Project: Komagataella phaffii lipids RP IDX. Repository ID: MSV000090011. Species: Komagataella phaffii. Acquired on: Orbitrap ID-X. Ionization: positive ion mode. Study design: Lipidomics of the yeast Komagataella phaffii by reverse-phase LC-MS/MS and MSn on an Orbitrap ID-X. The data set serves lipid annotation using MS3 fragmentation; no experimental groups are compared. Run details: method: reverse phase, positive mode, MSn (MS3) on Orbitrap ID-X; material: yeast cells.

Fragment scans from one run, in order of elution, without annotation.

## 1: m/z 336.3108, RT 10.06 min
strong (>30%): 151.1140
medium (5-30%): 88.9671 319.2950 215.0800 189.0450 137.1010 222.7980 112.8520 165.1930 107.9280

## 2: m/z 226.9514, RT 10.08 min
strong (>30%): 90.9921
medium (5-30%): 158.9850 125.8940 84.9450

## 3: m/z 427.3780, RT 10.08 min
strong (>30%): 315.2110 269.2760 185.0840
medium (5-30%): 380.8071 297.0610 287.3021 328.8010 409.2491 367.1830 410.4510

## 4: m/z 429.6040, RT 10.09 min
strong (>30%): 424.0420

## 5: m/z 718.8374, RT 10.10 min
strong (>30%): 242.8750 227.0091
medium (5-30%): 158.8561 431.0790 378.7930 133.1450 430.6800 379.1470 184.1150 270.3220

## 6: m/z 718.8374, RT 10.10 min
strong (>30%): 582.7761 446.8451 650.7730
medium (5-30%): 621.4380 514.8030 378.9130 430.7470 701.2390 463.2840 447.2321

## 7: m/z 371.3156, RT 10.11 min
strong (>30%): 129.1210 110.9681 147.0060 101.0760
medium (5-30%): 284.9901 241.2910 73.0031 71.0080 259.1980 354.9030

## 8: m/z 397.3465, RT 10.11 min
strong (>30%): 243.2241 356.9140 125.1080 191.1571 199.0410 176.0910 309.2770 148.8300 107.0000 227.1631

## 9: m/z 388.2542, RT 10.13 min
strong (>30%): 129.0120 147.0081 371.2991 111.0101 133.0900
medium (5-30%): 259.2070 149.0281 195.1440 72.9950 177.0590

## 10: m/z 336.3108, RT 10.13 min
strong (>30%): 151.0881
medium (5-30%): 88.8870 231.2450 171.0050 158.9370 84.9900 133.0560

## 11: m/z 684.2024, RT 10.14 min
strong (>30%): 429.0350 355.0381 358.7990
medium (5-30%): 221.0420 420.9190 224.8640 425.2540 592.6480 444.6790 158.8150

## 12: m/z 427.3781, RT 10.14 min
strong (>30%): 203.1461 129.1440 70.9450 328.7010 110.9390 138.8610
medium (5-30%): 380.9950 85.0790 285.0370 204.0291

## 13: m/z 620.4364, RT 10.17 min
strong (>30%): 620.4280 277.1870
medium (5-30%): 603.4150 131.1720 133.0230 425.7290 491.1240 578.9500 227.0660 147.0470

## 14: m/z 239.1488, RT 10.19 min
strong (>30%): 89.1030 133.0160
medium (5-30%): 90.9990 159.9170 86.9950 222.0341 166.1781 202.9711 108.9780 119.0450

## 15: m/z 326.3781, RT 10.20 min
strong (>30%): 183.1310 309.1980 308.3390
medium (5-30%): 280.0160 197.0750 258.8690 250.9250 191.1700 190.8420 290.9250

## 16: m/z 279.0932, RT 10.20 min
strong (>30%): 218.9400 223.1011 149.0140 232.9581 251.0640 195.1070
medium (5-30%): 261.0900 57.9120 86.9980 145.0261

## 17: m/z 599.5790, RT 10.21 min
strong (>30%): 95.0800 81.0260 121.0850 93.0640 135.0530 107.1050 78.9750
medium (5-30%): 149.1881 133.1760 144.9991

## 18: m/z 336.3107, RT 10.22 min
strong (>30%): 151.0290
medium (5-30%): 89.0200 173.0400 226.8140 275.8720

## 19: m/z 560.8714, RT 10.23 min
strong (>30%): 288.9130 220.9920
medium (5-30%): 278.2870 287.1880 133.0090
weak (<5%): 425.1900

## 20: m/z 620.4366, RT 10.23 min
strong (>30%): 491.2650 603.3510 277.2680 89.0660 397.4740 132.9340
medium (5-30%): 602.6780 176.0870 233.1890 281.1460

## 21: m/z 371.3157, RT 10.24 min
strong (>30%): 129.0750 111.0391 147.0691
medium (5-30%): 101.0040 71.0540 241.0790 355.0790
weak (<5%): 268.1920 98.9760 249.0281

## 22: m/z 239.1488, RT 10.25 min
strong (>30%): 89.0500 133.0470
medium (5-30%): 220.8831 179.1990 151.0500 91.0010
weak (<5%): 115.8911 107.0580 192.9270

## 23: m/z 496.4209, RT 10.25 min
strong (>30%): 283.2030 133.0641 271.1610 88.9501
medium (5-30%): 479.7661 321.2520 105.1260 176.9850 282.8951 429.2020

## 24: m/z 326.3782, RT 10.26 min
strong (>30%): 186.2300 183.0571 309.2050
medium (5-30%): 215.0520 232.9250 203.1210 175.1660 190.8951 291.1370 265.9580

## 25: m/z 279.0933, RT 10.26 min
strong (>30%): 219.0350 223.1230 149.0161 194.9890
medium (5-30%): 167.2001 250.9340 201.0080 177.0320 219.8630 244.0790

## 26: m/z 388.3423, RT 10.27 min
strong (>30%): 129.0700 371.2921 147.0601 133.1471 111.1220
medium (5-30%): 88.9990 101.0910 241.2911 254.0930 177.1690

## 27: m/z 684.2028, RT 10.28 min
strong (>30%): 429.0200 359.0310 343.0171
medium (5-30%): 354.9600 221.1981 319.2320 91.0560 227.0690 547.9900 106.1111

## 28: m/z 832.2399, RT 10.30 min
strong (>30%): 355.1020 424.9910
medium (5-30%): 362.7910 428.7720 298.8690 639.6390 224.9101 608.6350 133.0930 815.6540

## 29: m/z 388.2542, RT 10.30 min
strong (>30%): 128.9451 89.0360 133.0620 111.0530 371.2720 147.0270 259.1461
medium (5-30%): 176.9671 238.8470 241.1960

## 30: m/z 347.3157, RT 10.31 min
strong (>30%): 306.7150 80.9530 71.0250 278.7561 97.0581 164.9651 89.0740 85.0490 163.0710
medium (5-30%): 282.9350
